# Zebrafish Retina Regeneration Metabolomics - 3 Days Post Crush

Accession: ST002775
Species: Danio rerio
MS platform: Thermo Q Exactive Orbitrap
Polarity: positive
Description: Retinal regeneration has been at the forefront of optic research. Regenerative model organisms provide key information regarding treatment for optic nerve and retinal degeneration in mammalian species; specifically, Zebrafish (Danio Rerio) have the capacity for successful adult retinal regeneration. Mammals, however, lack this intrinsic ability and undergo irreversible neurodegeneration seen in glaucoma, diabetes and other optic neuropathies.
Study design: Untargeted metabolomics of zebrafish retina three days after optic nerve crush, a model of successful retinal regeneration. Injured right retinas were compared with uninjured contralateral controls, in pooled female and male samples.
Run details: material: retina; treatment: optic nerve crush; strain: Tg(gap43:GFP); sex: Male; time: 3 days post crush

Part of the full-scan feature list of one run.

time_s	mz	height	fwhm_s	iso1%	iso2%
93	86.061	1.7e5	13	-	-
94	123.100	2.2e6	5	-	-
94	287.143	8.6e5	20	-	-
94	123.079	6.7e5	18	-	-
94	287.181	1.5e5	8	-	-
95	172.106	3.6e5	32	-	-
95	149.117	3.6e5	5	-	-
96	128.071	1.3e5	21	-	-
97	122.071	1.8e6	10	-	-
97	214.117	9.6e5	35	-	-
97	81.044	5.4e5	8	-	-
97	120.081	3.7e5	24	-	-
97	228.047	2.1e5	18	-	-
97	204.123	1.9e5	19	-	-
97	379.248	1.6e5	16	43	-
98	252.109	5.8e5	42	15	-
98	151.058	5.2e5	28	-	-
98	126.101	2.7e5	41	-	-
98	236.099	2.0e5	21	-	-
99	84.081	2.0e6	12	-	-
99	180.102	1.0e6	28	-	-
100	272.185	1.1e6	30	19	-
101	100.076	8.4e5	31	-	-
101	139.123	1.3e5	43	-	-
102	144.048	2.4e6	9	-	-
102	168.102	5.4e5	45	-	-
102	149.117	3.5e5	9	-	-
102	432.280	2.7e5	21	-	-
102	208.133	2.2e5	25	-	-
102	110.071	1.5e5	16	-	-
102	212.072	1.4e5	16	-	-
103	138.091	2.9e6	10	10	-
104	157.035	2.8e6	29	-	-
104	124.087	2.1e6	8	-	-
104	80.021	1.9e6	7	-	-
104	81.044	4.1e5	13	-	-
104	401.262	1.4e5	21	-	-
105	289.153	2.4e5	8	-	-
105	190.071	1.5e5	18	-	-
106	139.054	4.2e5	19	-	-
107	79.017	3.2e5	8	-	-
107	159.031	2.7e5	27	-	-
107	136.105	2.5e5	30	-	-
108	80.021	1.8e6	8	-	-
110	247.042	2.8e5	45	-	-
110	476.306	1.6e5	27	-	-
111	158.081	4.2e5	28	-	-
111	193.097	2.9e5	5	-	-
111	79.040	2.1e5	17	-	-
111	443.272	1.8e5	26	-	-
111	357.214	1.3e5	25	-	-
112	185.082	1.6e6	17	12	-
112	245.099	1.5e5	28	-	-
113	116.071	4.8e5	25	-	-
113	319.043	2.5e5	14	-	-
113	195.051	1.7e5	15	-	-
114	231.044	2.9e5	13	-	-
114	171.063	1.7e5	15	-	-
114	174.058	1.6e5	30	-	-
114	198.112	1.5e5	24	-	-
115	136.062	2.5e6	3	-	-
115	214.073	1.7e6	10	7	26
115	192.091	1.5e6	12	-	-
115	139.050	4.6e5	14	-	-
115	292.124	4.2e5	12	-	-
115	314.106	3.2e5	12	-	-
115	334.159	2.9e5	18	-	-
115	127.056	2.6e5	10	-	-
115	239.089	2.1e5	45	-	-
115	156.070	2.0e5	10	-	-
115	324.109	1.7e5	15	-	-
115	130.086	1.5e5	22	-	-
115	119.051	1.5e5	12	-	-
115	228.196	1.3e5	37	-	-
115	100.044	1.3e5	10	-	-
116	310.147	1.8e6	12	9	-
116	209.118	1.3e6	12	9	31
116	309.151	8.5e5	12	-	-
116	157.067	7.9e5	12	-	-
116	315.103	7.6e5	10	13	-
116	101.041	6.6e5	12	-	-
116	175.077	5.7e5	12	-	-
116	314.088	4.7e5	12	-	-
116	338.341	3.8e5	75	-	-
116	118.068	2.9e5	48	-	-
116	149.081	2.4e5	21	-	-
116	75.045	2.0e5	9	-	-
116	318.047	1.6e5	12	-	-
116	219.084	1.6e5	13	-	-
116	155.081	1.4e5	38	-	-
117	80.021	1.2e6	5	-	-
117	293.121	8.0e5	12	12	-
117	237.051	3.9e5	12	-	-
117	233.080	3.2e5	14	-	-
117	245.186	1.4e5	25	-	-
118	136.022	1.1e6	25	-	-
118	163.133	4.2e5	32	-	-
118	313.091	2.1e5	14	-	-
118	176.093	2.0e5	12	-	-
118	186.149	1.7e5	22	-	-
118	410.180	1.7e5	10	-	-
118	212.103	1.6e5	20	-	-
118	238.145	1.5e5	16	-	-
119	335.147	1.5e5	16	-	-
119	142.061	1.4e5	36	-	-
119	520.332	1.3e5	18	-	-
120	84.081	2.1e6	23	-	-
120	174.149	7.2e5	21	10	-
121	253.093	2.0e5	20	-	-
121	241.066	1.6e5	18	-	-
121	162.058	1.5e5	20	-	-
121	337.182	1.3e5	16	-	-
122	348.210	1.5e6	35	21	-
122	144.065	4.9e5	40	-	-
122	149.117	4.2e5	17	-	-
122	236.111	3.8e5	19	-	-
122	235.114	2.0e5	18	-	-
122	201.074	1.6e5	16	-	-
122	259.077	1.4e5	16	-	-
122	245.113	1.4e5	19	-	-
123	80.021	1.2e6	10	-	-
123	150.058	2.4e5	40	-	-
123	338.178	2.3e5	16	-	-
123	136.105	2.1e5	12	-	-
123	336.144	1.6e5	17	-	-
123	136.056	1.5e5	35	-	-
123	124.097	1.4e5	42	-	-
123	190.107	1.3e5	18	-	-
124	192.069	6.7e5	32	12	-
124	126.895	5.6e5	29	-	-
124	192.132	2.3e5	39	-	-
124	146.063	1.7e5	31	-	-
124	119.035	1.3e5	7	-	-
125	287.142	7.0e5	15	-	-
125	124.897	6.4e5	28	-	-
127	287.143	4.9e5	17	-	-
127	152.107	2.5e5	13	-	-
127	353.040	2.0e5	22	-	-
128	146.117	2.0e6	25	-	-
128	123.079	3.1e5	4	-	-
128	360.238	2.4e5	41	-	-
128	86.097	2.3e5	26	-	-
128	309.132	2.3e5	10	-	-
128	351.042	2.2e5	16	-	-
128	119.035	1.5e5	8	-	-
128	121.940	1.4e5	8	-	-
129	154.097	4.7e5	20	-	-
129	146.081	3.6e5	35	-	-
129	336.310	1.5e5	92	-	-
130	173.081	3.7e5	17	-	-
130	271.116	2.6e5	26	-	-
130	113.060	2.0e5	127	-	-
131	147.121	1.8e5	26	-	-
131	186.160	1.3e5	29	-	-
133	79.023	4.0e5	20	-	-
133	186.103	1.7e5	22	-	-
133	166.072	1.4e5	4	-	-
134	139.050	6.9e5	6	-	-
134	104.053	1.8e5	19	-	-
135	172.133	3.4e5	23	-	-
135	132.066	1.9e5	18	-	-
136	149.117	5.1e5	14	-	-
136	134.081	2.3e5	29	-	-
137	212.143	1.9e5	85	-	-
137	236.078	1.6e5	30	-	-
137	282.221	1.3e5	76	-	-
138	164.074	1.3e6	21	8	22
138	114.055	4.0e5	16	-	-
139	125.090	2.1e5	86	-	-
139	228.104	1.7e5	16	-	-
140	246.114	2.5e6	16	11	-
140	245.118	6.7e5	15	12	42
140	258.074	3.7e5	22	-	-
140	346.073	2.3e5	17	-	-
141	100.076	2.4e6	24	-	-
141	220.123	3.2e5	10	-	-
141	324.091	2.9e5	16	-	-
141	147.047	1.9e5	20	-	-
141	291.172	1.3e5	16	-	-
142	124.087	2.7e6	79	-	-
142	202.107	1.7e6	19	10	-
142	180.088	9.9e5	62	8	-
142	123.092	5.7e5	90	-	-
142	184.097	5.0e5	19	-	-
142	90.055	4.1e5	18	-	-
142	198.044	1.9e5	26	-	-
142	219.113	1.4e5	22	-	-
142	348.201	1.4e5	83	-	-
143	178.134	1.1e6	23	13	11
143	98.024	2.3e5	20	-	-
143	187.123	1.9e5	30	-	-
143	461.210	1.8e5	15	-	-
143	200.107	1.5e5	22	-	-
143	278.269	1.5e5	92	-	-
143	290.121	1.5e5	14	-	-
143	344.008	1.3e5	21	-	-
143	72.045	1.3e5	38	-	-
144	139.050	1.6e6	20	7	-
144	268.096	4.4e5	10	-	-
144	202.180	3.7e5	26	18	-
144	239.128	2.3e5	106	-	-
144	483.192	2.3e5	16	-	-
144	213.185	2.0e5	34	-	-
144	152.128	1.8e5	69	-	-
144	125.071	1.7e5	47	-	-
144	356.175	1.3e5	21	-	-
144	200.172	1.3e5	47	-	-
145	161.107	6.6e5	84	-	-
145	292.229	1.4e5	23	-	-
146	91.055	1.7e6	26	8	-
146	106.087	3.1e5	23	-	-
146	206.067	1.6e5	133	-	-
147	136.065	8.1e5	10	-	-
147	355.172	8.1e5	20	-	-
147	260.020	8.0e5	17	8	-
147	143.081	4.2e5	27	-	-
147	226.159	1.9e5	107	-	-
148	101.079	1.8e5	64	-	-
148	220.126	1.4e5	13	-	-
149	149.117	6.3e5	8	-	-
149	210.185	1.5e5	63	-	-
150	268.096	5.6e5	6	-	-
150	163.133	5.2e5	24	-	-
150	345.034	3.0e5	20	-	-
150	175.123	2.4e5	71	-	-
150	316.238	2.2e5	23	-	-
151	220.124	3.7e5	10	-	-
151	220.113	2.4e5	6	-	-
151	117.102	1.8e5	57	-	-
151	151.123	1.7e5	67	-	-
151	155.143	1.6e5	44	-	-
151	124.097	1.3e5	10	-	-
152	156.138	1.5e6	8	-	-
152	81.018	5.7e5	21	-	-
152	356.118	4.5e5	27	-	-
152	145.985	2.8e5	88	-	-
153	146.980	2.3e6	93	-	-
153	158.044	3.9e5	34	-	-
153	264.082	2.9e5	27	-	-
153	290.086	2.9e5	14	-	-
153	338.107	2.6e5	29	-	-
153	253.180	2.4e5	175	-	-
153	236.222	1.7e5	60	-	-
155	137.059	2.0e6	37	8	-
155	283.122	5.7e5	35	-	-
155	132.102	2.6e5	38	-	-
155	162.102	1.5e5	23	-	-
155	180.069	1.3e5	28	-	-
156	119.035	2.5e5	19	-	-
157	149.117	6.3e5	14	-	-
157	73.029	1.4e5	16	-	-
157	337.111	1.4e5	29	-	-
158	121.966	6.8e5	96	-	-
158	378.138	1.9e5	18	-	-
158	124.097	1.4e5	16	-	-
159	103.956	8.4e5	95	-	-
160	156.138	1.9e6	29	11	-
160	137.043	8.9e5	4	-	-
160	172.144	6.9e5	19	-	-
160	114.128	6.2e5	43	-	-
160	105.954	4.3e5	94	-	-
160	377.233	2.3e5	18	-	-
160	174.022	1.9e5	14	-	-
160	312.118	1.6e5	26	-	-
160	368.719	1.3e5	18	-	-
161	136.022	1.1e6	4	-	-
161	285.134	4.9e5	4	-	-
161	303.145	3.6e5	4	-	-
161	211.096	2.4e5	107	-	-
161	158.096	2.3e5	73	-	-
161	305.268	1.8e5	107	-	-
161	273.097	1.8e5	12	-	-
161	390.088	1.5e5	29	-	-
161	110.035	1.5e5	6	-	-
161	258.116	1.3e5	15	-	-
162	268.096	8.9e5	14	-	-
162	273.103	5.3e5	13	-	-
162	244.190	2.7e5	18	-	-
162	150.027	1.6e5	151	-	-
163	199.169	6.6e5	152	-	-
163	355.121	2.6e5	25	-	-
163	172.152	2.0e5	111	-	-
163	184.170	1.9e5	34	-	-
164	257.113	6.3e5	25	-	-
164	118.069	2.5e5	151	-	-
164	332.331	2.5e5	43	-	-
164	176.118	1.4e5	18	-	-
164	294.107	1.3e5	23	-	-
165	360.362	2.6e5	39	-	-
165	268.091	1.8e5	24	-	-
165	258.069	1.8e5	27	-	-
166	311.114	1.0e6	31	-	-
166	170.129	5.1e5	20	-	-
166	123.964	3.8e5	75	-	-
166	110.035	2.1e5	5	-	-
166	102.055	2.1e5	12	-	-
166	271.111	1.8e5	23	-	-
167	144.081	7.9e5	16	-	-
167	73.065	6.2e5	178	-	-
167	148.112	5.1e5	71	-	-
167	109.084	4.6e5	85	-	-
167	174.111	2.1e5	15	-	-
167	268.130	1.8e5	10	-	-
167	328.159	1.5e5	12	-	-
168	270.315	3.7e5	83	-	-
168	276.261	1.4e5	89	-	-
168	789.482	1.3e5	8	-	-
169	268.096	1.5e6	18	-	-
169	348.210	9.5e5	12	-	-
169	137.039	3.7e5	7	-	-
169	111.092	2.3e5	23	-	-
169	137.003	2.1e5	12	-	-
169	86.061	1.9e5	19	-	-
169	235.137	1.7e5	94	-	-
169	71.013	1.4e5	19	-	-
170	174.091	2.2e6	16	12	-
170	173.107	1.4e6	15	-	-
170	293.104	8.9e5	30	-	-
170	206.129	2.7e5	15	-	-
170	124.103	2.4e5	43	-	-
170	73.029	2.4e5	17	-	-
170	137.107	2.3e5	17	-	-
170	348.722	1.8e5	9	-	-
171	191.118	1.4e6	16	12	-
171	327.156	6.8e5	16	-	-
171	134.071	6.6e5	17	-	-
171	163.133	5.3e5	36	-	-
171	67.025	4.0e5	25	-	-
171	543.186	3.1e5	12	-	-
171	405.139	2.9e5	20	-	-
171	399.246	2.6e5	17	52	-
171	110.035	2.6e5	7	-	-
171	430.138	2.0e5	24	-	-
171	185.154	1.8e5	48	-	-
171	131.962	1.8e5	37	-	-
171	371.081	1.7e5	23	-	-
171	178.072	1.6e5	25	-	-
171	243.170	1.4e5	20	-	-
172	149.117	5.7e5	14	-	-
172	372.077	5.4e5	28	-	-
172	309.145	4.5e5	14	-	-
172	162.128	3.7e5	49	-	-
172	186.102	1.4e5	14	-	-
173	126.128	1.2e6	28	-	-
173	178.159	1.0e6	60	14	-
173	178.134	6.6e5	17	12	-
173	268.113	5.0e5	24	-	-
173	295.094	3.3e5	10	-	-
173	242.284	2.2e5	53	-	-
173	67.030	1.6e5	24	-	-
173	268.087	1.6e5	20	-	-
173	172.112	1.4e5	60	-	-
174	270.111	6.5e5	26	-	-
174	196.097	4.6e5	13	-	-
174	520.159	3.8e5	15	25	-
174	159.026	3.5e5	8	-	-
174	160.133	2.0e5	15	-	-
174	224.201	1.9e5	42	-	-
174	268.058	1.8e5	10	-	-
174	268.118	1.7e5	22	-	-
175	198.160	2.0e5	23	-	-
175	206.147	1.5e5	107	-	-
175	186.160	1.5e5	22	-	-
175	268.055	1.3e5	8	-	-
177	119.035	6.6e5	26	-	-
177	217.155	3.2e5	14	-	-
177	176.143	2.1e5	47	-	-
177	136.038	1.9e5	19	-	-
177	406.148	1.9e5	20	-	-
177	177.000	1.5e5	20	-	-
177	357.235	1.4e5	23	-	-
177	129.091	1.4e5	32	-	-
177	147.984	1.3e5	51	-	-
178	113.035	1.1e6	23	-	-
178	274.081	3.9e5	18	-	-
178	202.180	3.8e5	9	-	-
178	421.259	3.4e5	13	-	-
178	83.061	3.0e5	92	-	-
178	123.094	2.9e5	59	-	-
178	277.191	2.6e5	17	-	-
178	291.216	1.9e5	86	-	-
179	100.112	2.1e6	4	-	-
179	272.150	1.4e6	8	16	-
179	182.104	8.6e5	31	-	-
179	195.099	7.6e5	22	-	-
179	288.289	4.1e5	54	-	-
179	224.092	3.6e5	32	-	-
179	116.144	3.5e5	30	-	-
179	159.024	2.2e5	25	-	-
179	836.521	2.0e5	7	-	-
179	379.248	1.9e5	15	-	-
179	245.077	1.7e5	23	-	-
179	220.178	1.5e5	114	-	-
179	94.040	1.4e5	15	-	-
180	91.055	1.2e6	9	8	-
180	335.006	8.0e5	13	12	40
180	151.131	6.1e5	51	-	-
180	296.063	2.9e5	16	-	-
180	233.175	2.4e5	83	-	-
180	268.131	1.7e5	10	-	-
